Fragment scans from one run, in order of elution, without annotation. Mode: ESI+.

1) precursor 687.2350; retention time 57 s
116.9703; 0.11
195.0360; 0.66
627.1346; 0.05
687.2383; 1.00

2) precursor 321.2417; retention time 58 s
84.0826; 0.02
163.0815; 0.05
167.1416; 0.05
203.1779; 0.04
220.1046; 0.04
239.1322; 0.38
280.1578; 0.04
321.2427; 1.00

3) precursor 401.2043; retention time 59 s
59.0626; 1.00
59.0774; 0.43
195.0462; 0.10
289.0697; 0.24
341.0970; 0.78
341.1082; 0.39
359.9688; 0.13

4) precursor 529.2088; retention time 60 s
195.0363; 0.04
409.1759; 0.15
409.1949; 0.06
429.1629; 0.08
469.0661; 0.06
471.1765; 0.10
473.1438; 1.00
473.1802; 0.04
529.2031; 0.43

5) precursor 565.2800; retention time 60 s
116.9687; 0.05
195.0364; 0.32
268.9498; 0.03
294.9996; 0.02
310.9992; 0.04
329.0092; 0.12
353.0454; 0.04
371.0539; 1.00
509.2185; 0.03
565.2855; 0.16

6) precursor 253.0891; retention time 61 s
59.0643; 0.46
88.9382; 0.03
114.9537; 0.04
116.9685; 0.74
134.9793; 0.05
152.9865; 0.03
195.0357; 1.00
253.0900; 0.14

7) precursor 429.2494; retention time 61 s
59.0643; 0.18
116.9649; 0.02
195.0341; 0.13
207.0478; 0.02
235.0639; 0.02
286.9716; 0.08
371.0541; 0.33
371.0792; 0.09
388.1171; 0.12
429.2528; 1.00

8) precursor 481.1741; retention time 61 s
181.0213; 0.02
195.0408; 0.23
313.1136; 0.10
425.1190; 0.91
481.1785; 1.00

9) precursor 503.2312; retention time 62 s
195.0297; 0.05
217.0977; 0.20
447.1657; 0.08
503.2318; 1.00

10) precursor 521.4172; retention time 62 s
59.0642; 0.04
195.0390; 0.09
281.1339; 0.11
305.1402; 0.06
354.2260; 0.06
504.2392; 0.71
521.4152; 1.00

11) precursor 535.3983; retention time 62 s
195.0386; 0.02
343.2612; 0.08
403.3537; 0.06
407.2747; 0.12
414.9521; 0.21
439.3573; 0.06
475.2656; 0.06
481.3616; 0.22
481.3770; 0.03
499.3719; 0.19
499.4052; 0.19
517.3922; 0.22
517.4243; 0.16
535.4012; 1.00

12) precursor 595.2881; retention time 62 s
59.0645; 0.04
59.0701; 0.02
195.0366; 0.04
401.1953; 0.61
516.9495; 0.09
539.2228; 0.07
595.2900; 1.00

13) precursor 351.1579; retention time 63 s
193.0639; 0.61
195.0336; 0.07
202.0787; 0.05
203.0821; 0.07
218.0695; 0.07
221.0549; 0.05
221.0958; 0.09
231.0787; 0.21
232.9890; 0.14
233.0595; 0.13
233.0962; 0.05
259.0747; 0.21
259.1018; 0.15
277.0879; 1.00
351.1555; 0.14

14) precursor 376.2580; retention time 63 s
85.0485; 0.03
148.9114; 0.04
232.9772; 0.30
256.9702; 0.26
292.2022; 0.06
293.0637; 0.17
302.1966; 0.06
341.2727; 0.06
376.2599; 1.00

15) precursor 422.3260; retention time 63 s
59.0614; 0.01
83.0646; 0.02
85.0287; 0.02
85.0368; 0.02
175.0142; 0.07
195.0366; 0.04
293.0344; 0.12
321.2228; 0.16
341.2844; 0.02
349.0951; 0.29
355.0748; 0.03
381.1237; 0.06
404.3375; 0.02
405.1593; 0.42
422.3277; 1.00

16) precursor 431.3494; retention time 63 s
95.0911; 0.04
116.9695; 0.18
134.9800; 0.03
195.0364; 0.64
229.1615; 0.03
237.0825; 1.00
315.1425; 0.06
319.2620; 0.03
371.2014; 0.09
387.2620; 0.12
403.3510; 0.02
413.3448; 0.16
431.3555; 0.25

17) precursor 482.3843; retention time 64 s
195.0394; 0.19
279.2326; 0.25
301.2116; 0.06
313.2535; 0.08
315.2415; 0.10
317.2470; 0.06
333.2428; 0.08
383.3341; 0.06
387.3277; 0.11
401.3421; 0.27
401.3689; 0.07
405.3479; 0.13
411.3248; 0.72
425.1078; 0.16
426.1194; 0.45
429.3331; 0.79
447.3460; 1.00
465.3541; 0.75

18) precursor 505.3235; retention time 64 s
195.0373; 1.00
423.1399; 0.16
449.1473; 0.51
487.3565; 0.35
505.3200; 0.63

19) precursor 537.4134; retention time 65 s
116.9687; 0.13
195.0374; 1.00
251.1783; 0.07
277.2121; 0.10
379.3056; 0.11
425.1095; 0.19
450.1486; 0.12
455.3907; 0.10
466.3689; 0.15
477.2051; 0.10
477.3222; 0.10
478.1084; 0.25
479.2010; 0.58
481.1675; 0.31
501.3878; 0.35
502.4006; 0.46
519.4028; 0.36
537.4131; 0.27

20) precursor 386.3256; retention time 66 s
57.0736; 0.11
71.0951; 0.07
85.0298; 0.10
165.0909; 0.24
173.1427; 0.11
225.1085; 0.09
266.1523; 0.07
281.1732; 0.71
313.1310; 0.28
323.2243; 0.11
386.3234; 1.00

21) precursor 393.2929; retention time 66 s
57.0827; 0.02
149.0241; 0.39
195.0363; 0.07
218.1320; 0.03
219.1098; 0.03
245.2192; 0.03
291.2348; 0.04
293.2030; 0.03
295.2325; 0.04
302.1837; 0.10
347.2910; 0.04
357.2909; 0.08
375.0508; 0.04
375.2875; 0.05
376.2587; 1.00
393.2905; 0.32

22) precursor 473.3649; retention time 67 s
116.9678; 0.22
134.9798; 0.04
152.9866; 0.04
195.0353; 1.00
279.0928; 0.06
455.3525; 0.03
473.3627; 0.21

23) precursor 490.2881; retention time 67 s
116.9674; 0.04
195.0334; 0.20
285.2422; 0.11
431.2197; 0.27
490.2841; 1.00

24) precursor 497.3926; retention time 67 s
116.9666; 0.46
195.0396; 1.00
303.1438; 0.25
461.3616; 0.92

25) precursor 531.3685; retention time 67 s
289.1788; 0.84
307.1863; 1.00
337.2006; 0.40
411.1475; 0.13
490.2907; 0.28
513.2817; 0.21
513.3591; 0.28

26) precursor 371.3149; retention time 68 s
88.9433; 0.05
114.9531; 0.03
116.9683; 0.55
118.9861; 0.04
152.9887; 0.04
177.0249; 0.03
184.8548; 0.04
195.0369; 1.00
210.9110; 0.06
241.1859; 0.06
252.9510; 0.03
268.9497; 0.06
268.9790; 0.05
286.9610; 0.04
310.9984; 0.26
315.1277; 0.03
329.0046; 0.42
353.0408; 0.06

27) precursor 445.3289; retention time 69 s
116.9717; 0.21
195.0390; 1.00
265.1512; 0.16
279.0107; 0.05
427.0024; 0.33
427.3362; 0.26
445.3297; 0.99

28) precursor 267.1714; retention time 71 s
98.9856; 1.00
133.1046; 0.02
155.0469; 0.20
211.1126; 0.20
249.1830; 0.04
267.1714; 0.26

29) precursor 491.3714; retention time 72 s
165.1488; 0.03
195.0364; 0.03
341.2437; 0.04
431.1757; 0.18
431.2386; 0.05
437.3389; 0.21
449.1893; 0.09
455.3550; 0.42
473.3587; 0.29
491.3701; 1.00

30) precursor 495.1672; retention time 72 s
104.1050; 0.20
125.0008; 0.12
184.0723; 1.00
217.0185; 0.90
301.0742; 0.19
301.1409; 0.37
374.9422; 0.10
391.0067; 0.14
476.3036; 0.08
477.3155; 0.63
495.1706; 0.08

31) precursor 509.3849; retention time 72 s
149.1334; 0.02
195.0374; 0.18
339.2471; 0.34
403.3491; 0.10
427.3529; 0.14
448.9906; 0.04
474.3738; 0.26
491.3682; 0.11
491.4001; 0.15
507.6772; 0.08
509.3804; 1.00

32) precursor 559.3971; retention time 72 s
162.9527; 0.01
184.0705; 0.02
256.9632; 0.02
427.0074; 0.01
499.2187; 0.01
500.2167; 0.11
559.3962; 1.00

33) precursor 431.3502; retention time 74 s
114.9507; 0.02
116.9685; 0.25
134.9795; 0.05
152.9878; 0.02
195.0358; 0.67
237.0828; 1.00
271.2067; 0.04
387.2622; 0.05
413.3011; 0.12
414.2900; 0.02

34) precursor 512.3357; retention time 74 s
104.1049; 0.01
184.0722; 0.23
477.3882; 0.03
512.3300; 1.00

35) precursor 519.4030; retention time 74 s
184.0729; 0.64
195.0346; 0.21
256.9645; 0.08
277.1920; 0.08
389.3351; 0.49
393.0897; 0.25
449.1487; 0.47
483.3675; 0.11
501.3944; 1.00
519.4014; 0.82

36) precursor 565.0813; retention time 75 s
116.9698; 0.03
195.0355; 0.31
268.9473; 0.04
310.9950; 0.08
329.0088; 0.15
353.0479; 0.03
369.8806; 0.03
371.0540; 1.00
565.0824; 0.09

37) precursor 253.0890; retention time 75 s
59.0639; 0.46
88.9377; 0.04
114.9526; 0.03
116.9681; 0.88
134.9790; 0.07
152.9895; 0.04
195.0362; 1.00
253.0873; 0.06

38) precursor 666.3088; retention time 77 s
104.1082; 0.03
367.1885; 0.21
367.2034; 0.03
503.1940; 0.08
547.2152; 0.03
550.2496; 0.02
550.2677; 0.06
606.2701; 0.11
606.2966; 0.22
664.1593; 0.08
666.3068; 1.00

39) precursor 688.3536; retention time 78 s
184.0716; 0.17
476.3146; 0.05
494.3257; 1.00
494.3510; 0.03
494.3735; 0.03
520.3470; 0.03
688.3590; 0.07

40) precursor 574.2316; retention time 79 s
83.0516; 0.02
135.0187; 0.02
147.0184; 0.03
147.0821; 0.01
150.0367; 0.01
159.0217; 0.02
165.0271; 0.01
176.0100; 0.18
184.0701; 0.01
204.0428; 0.13
222.0497; 0.05
223.0529; 0.01
228.0413; 0.03
322.1109; 0.02
323.1815; 0.01
368.0656; 0.26
572.4177; 0.01
574.2354; 1.00

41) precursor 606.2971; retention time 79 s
104.1027; 0.02
104.1120; 0.06
184.0721; 0.05
217.0220; 0.02
411.0422; 0.17
411.0779; 0.07
547.2263; 0.17
606.2939; 1.00

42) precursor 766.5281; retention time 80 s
133.0865; 0.01
147.0864; 0.01
184.0737; 0.10
191.1062; 0.01
291.2315; 0.03
317.2484; 0.01
572.3373; 0.46
603.2052; 0.01
749.5114; 0.12
749.5488; 0.02
766.5311; 1.00

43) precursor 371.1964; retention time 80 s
57.0780; 0.02
95.0486; 0.02
116.9686; 0.27
134.9807; 0.04
147.0933; 0.03
159.0204; 0.27
184.8556; 0.04
195.0362; 0.43
215.0826; 0.08
266.9938; 0.03
267.0059; 0.04
268.9500; 0.07
310.9996; 0.08
329.0134; 0.09
353.0427; 0.02
355.0652; 0.02
355.0809; 0.06
371.1994; 1.00

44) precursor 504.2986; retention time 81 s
104.1087; 0.05
146.9799; 0.05
159.1143; 0.03
299.2595; 0.03
362.2813; 0.03
363.2834; 0.03
445.2338; 0.65
445.2553; 0.02
486.2829; 0.18
504.2980; 1.00

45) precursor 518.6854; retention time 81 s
104.1136; 0.07
135.0522; 0.22
184.0724; 0.65
184.0806; 0.17
483.3105; 0.28
500.3822; 1.00

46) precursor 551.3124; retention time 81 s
86.0996; 0.02
104.1078; 0.04
104.1120; 0.07
118.9212; 0.01
162.9449; 0.01
162.9611; 0.01
184.0724; 0.07
240.1031; 0.03
319.1993; 0.08
343.1890; 0.07
463.1858; 0.06
502.3313; 0.12
521.7944; 0.05
526.3290; 0.13
549.5857; 0.04
551.3143; 1.00

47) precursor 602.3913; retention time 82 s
104.1084; 0.04
184.0732; 0.11
526.3290; 0.06
544.3388; 1.00
602.3898; 0.09

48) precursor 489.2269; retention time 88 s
59.0640; 0.32
59.0738; 0.07
232.9769; 0.30
295.0045; 0.20
429.1439; 0.06
489.2254; 1.00

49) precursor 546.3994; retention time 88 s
89.0611; 0.03
124.9988; 0.03
133.0855; 0.05
165.0892; 0.02
177.1113; 0.03
184.0732; 1.00
247.2066; 0.04
291.2321; 0.09
318.1789; 0.02
335.2659; 0.03
403.2356; 0.07
505.3203; 0.03
528.3433; 0.06
529.3767; 0.38
544.6316; 0.03
546.3970; 0.93

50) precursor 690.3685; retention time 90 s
184.0732; 0.37
478.3313; 0.04
496.3385; 1.00
690.3669; 0.19

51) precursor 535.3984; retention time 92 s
86.0982; 0.02
162.9555; 0.09
195.0348; 0.03
313.2712; 0.02
314.2718; 0.01
317.1770; 0.05
339.2538; 0.37
341.1781; 0.04
400.7140; 0.02
475.1747; 0.25
475.2160; 0.02
475.2259; 0.03
476.2287; 0.20
478.2584; 0.02
481.3690; 0.02
517.3889; 0.11
518.2868; 0.02
535.3975; 1.00

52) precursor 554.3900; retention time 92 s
184.0733; 0.59
478.3340; 0.03
494.7636; 0.02
496.3397; 1.00
501.4014; 0.03
519.4056; 0.02
554.3930; 0.12

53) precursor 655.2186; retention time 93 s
195.0361; 0.05
232.9900; 0.03
324.9053; 0.18
427.0154; 1.00
445.0176; 0.12
461.3451; 0.02
576.9832; 0.03
599.2625; 0.03
653.1684; 0.03
655.2247; 0.74

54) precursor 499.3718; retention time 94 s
86.0977; 0.06
104.1089; 0.18
105.1119; 0.13
125.0024; 0.09
126.0018; 0.07
127.0081; 0.06
184.0741; 1.00
185.0750; 0.60
185.0987; 0.09
186.0775; 1.00
187.0788; 0.20
187.0971; 0.05
295.1888; 0.04
316.2916; 0.11
479.3259; 0.08
481.3045; 0.08
481.3440; 0.41
497.7579; 0.17

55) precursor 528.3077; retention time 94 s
59.0667; 0.01
91.0555; 0.01
184.0763; 0.14
324.9029; 0.04
383.1435; 0.13
387.2847; 0.23
387.3102; 0.05
427.0079; 0.08
528.3143; 1.00

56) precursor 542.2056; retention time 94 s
57.0754; 0.01
147.1196; 0.01
161.9930; 0.03
190.0307; 0.03
223.0490; 0.05
241.0609; 0.02
279.1126; 0.05
297.1267; 0.01
335.1804; 0.12
354.0478; 0.05
430.0800; 0.02
430.0965; 0.02
486.1417; 0.11
496.3452; 0.02
542.2081; 1.00

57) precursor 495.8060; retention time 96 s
125.0015; 0.04
166.0709; 0.06
184.0748; 1.00
184.0991; 0.03
258.1113; 0.04
258.1266; 0.06
313.2780; 0.10
477.4032; 0.05
478.3322; 0.84
479.3345; 0.05

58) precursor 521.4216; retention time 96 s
95.0853; 0.06
104.1091; 0.07
125.0007; 0.17
129.0506; 0.05
166.0620; 0.05
184.0728; 0.73
185.0797; 0.04
223.1684; 0.05
313.2693; 0.06
391.3553; 0.09
462.2581; 0.15
462.2709; 0.04
467.3846; 0.05
478.3287; 0.08
485.3976; 0.06
503.3337; 0.10
503.3999; 0.07
521.4180; 1.00

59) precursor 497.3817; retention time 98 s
86.0988; 0.05
104.1083; 0.25
105.1113; 0.07
125.0005; 0.07
166.0626; 0.02
184.0735; 1.00
185.0764; 0.33
314.2770; 0.06
420.2607; 0.03
479.3336; 0.44
495.7743; 0.06

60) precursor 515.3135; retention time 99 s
86.0992; 0.01
104.1077; 0.16
162.9469; 0.04
184.0766; 0.01
240.1035; 0.01
295.1967; 0.01
313.2762; 0.04
316.9525; 0.01
359.1842; 0.01
419.1867; 0.02
431.1854; 0.04
455.1698; 0.01
475.2177; 0.02
476.7716; 0.02
478.2578; 0.04
478.3305; 0.12
485.7775; 0.09
515.3127; 1.00

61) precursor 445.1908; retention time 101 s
141.0724; 0.04
147.1179; 0.06
187.1329; 0.04
213.1642; 0.09
223.0523; 0.06
223.0622; 0.07
279.1102; 0.18
297.1236; 0.05
333.0606; 0.03
333.0735; 0.06
341.0107; 0.11
389.1271; 0.25
426.9947; 0.28
445.1853; 1.00

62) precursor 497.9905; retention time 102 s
86.0987; 0.05
104.1085; 0.25
105.1123; 0.05
125.0007; 0.11
184.0732; 1.00
185.0772; 0.33
186.0765; 0.03
258.1132; 0.05
313.2770; 0.03
314.2803; 0.07
420.2575; 0.04
479.3335; 0.58
480.3397; 0.07
495.7926; 0.04

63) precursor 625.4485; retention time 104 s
104.1086; 0.37
195.0346; 0.14
237.0855; 0.08
339.2806; 0.03
431.1187; 0.06
431.2022; 0.08
431.3150; 0.03
457.1938; 0.03
478.3276; 0.06
479.2670; 0.08
489.7726; 0.05
504.3448; 0.04
528.3229; 1.00
535.2852; 0.03
540.2288; 0.03
583.1945; 0.03
607.2301; 0.02
608.2942; 0.05

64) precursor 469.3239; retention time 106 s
85.0314; 0.03
121.1030; 0.02
175.1492; 0.03
246.1636; 0.03
291.2351; 0.08
367.3554; 0.19
391.3532; 0.08
391.3758; 0.02
397.3512; 0.14
405.3725; 0.14
415.3591; 0.79
425.2757; 0.03
433.3675; 0.85
433.3962; 0.04
451.1645; 0.21
451.3917; 0.08
452.3757; 0.13
469.3303; 1.00

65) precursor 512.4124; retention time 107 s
124.9991; 0.08
133.0881; 0.08
177.1127; 0.07
184.0732; 1.00
185.0759; 0.37
186.0794; 0.30
345.2350; 0.05
391.9858; 0.10
441.3685; 0.05
452.1729; 0.32
452.1924; 0.06
459.3807; 0.19
477.3916; 0.22
477.4184; 0.10
494.3513; 0.19
495.3854; 0.17
495.4051; 0.59
512.4117; 0.64

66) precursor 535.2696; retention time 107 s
59.0646; 0.25
162.9475; 0.01
195.0369; 0.02
229.0058; 0.01
256.9625; 0.01
414.9571; 0.02
435.1693; 0.04
475.2103; 0.07
476.2216; 0.01
491.1746; 0.01
494.2540; 0.01
494.2962; 0.02
535.2732; 1.00

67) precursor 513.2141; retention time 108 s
184.0734; 0.03
187.0138; 0.06
250.9838; 0.14
457.1540; 1.00
513.2156; 0.37

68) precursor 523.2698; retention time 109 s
86.0977; 0.03
104.1087; 0.16
105.1134; 0.05
125.0005; 0.08
166.0619; 0.03
184.0732; 1.00
185.0771; 0.22
339.2883; 0.02
340.2906; 0.04
446.2845; 0.02
504.3456; 0.09
505.3477; 0.40
520.7234; 0.06
521.6794; 0.05
521.7043; 0.05

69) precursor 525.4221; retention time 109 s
86.0991; 0.04
104.1085; 0.32
105.1140; 0.18
125.0005; 0.13
184.0719; 0.58
185.0774; 0.58
186.0777; 0.42
186.0934; 0.05
187.0805; 0.14
195.0353; 0.06
342.2937; 0.07
507.3496; 1.00

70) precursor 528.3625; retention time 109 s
104.1056; 0.07
131.0070; 0.03
161.0168; 0.09
319.1908; 0.01
339.2874; 0.12
425.2679; 0.14
443.3153; 0.02
467.8175; 0.01
469.2894; 0.57
469.3433; 0.03
487.2030; 0.05
487.2479; 0.02
528.3639; 1.00

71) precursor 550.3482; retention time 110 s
59.0655; 0.13
60.0609; 0.03
60.0756; 0.02
165.0290; 0.02
165.0371; 0.02
183.0393; 0.02
184.0723; 0.60
229.0054; 0.06
435.1718; 0.09
491.2213; 0.01
491.2426; 0.02
550.3519; 1.00

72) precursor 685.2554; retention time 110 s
116.9696; 0.10
134.9809; 0.07
195.0359; 1.00
393.0237; 0.02
435.1750; 0.09
490.9540; 0.05
491.3839; 0.08

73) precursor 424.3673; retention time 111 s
57.0730; 0.03
89.0595; 0.16
133.0899; 0.13
149.0417; 0.04
155.0102; 0.06
169.1936; 0.04
170.1334; 0.02
195.0350; 0.02
259.2017; 0.08
281.1795; 0.06
282.1841; 0.13
323.2238; 0.06
371.2900; 0.10
389.3013; 0.03
407.3385; 1.00
407.3604; 0.03

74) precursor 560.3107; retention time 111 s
83.0526; 0.01
86.0981; 0.02
104.1085; 0.05
117.0116; 0.01
238.0268; 0.01
284.0583; 0.01
290.0790; 0.05
308.0946; 0.08
340.1277; 0.02
354.0488; 0.09
501.2402; 0.12
501.2690; 0.04
504.1634; 0.07
504.2739; 0.04
519.1082; 0.01
558.5499; 0.02
560.3159; 1.00

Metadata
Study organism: Homo sapiens/Rattus norvegicus
Method: QTOF positive mode
Dataset: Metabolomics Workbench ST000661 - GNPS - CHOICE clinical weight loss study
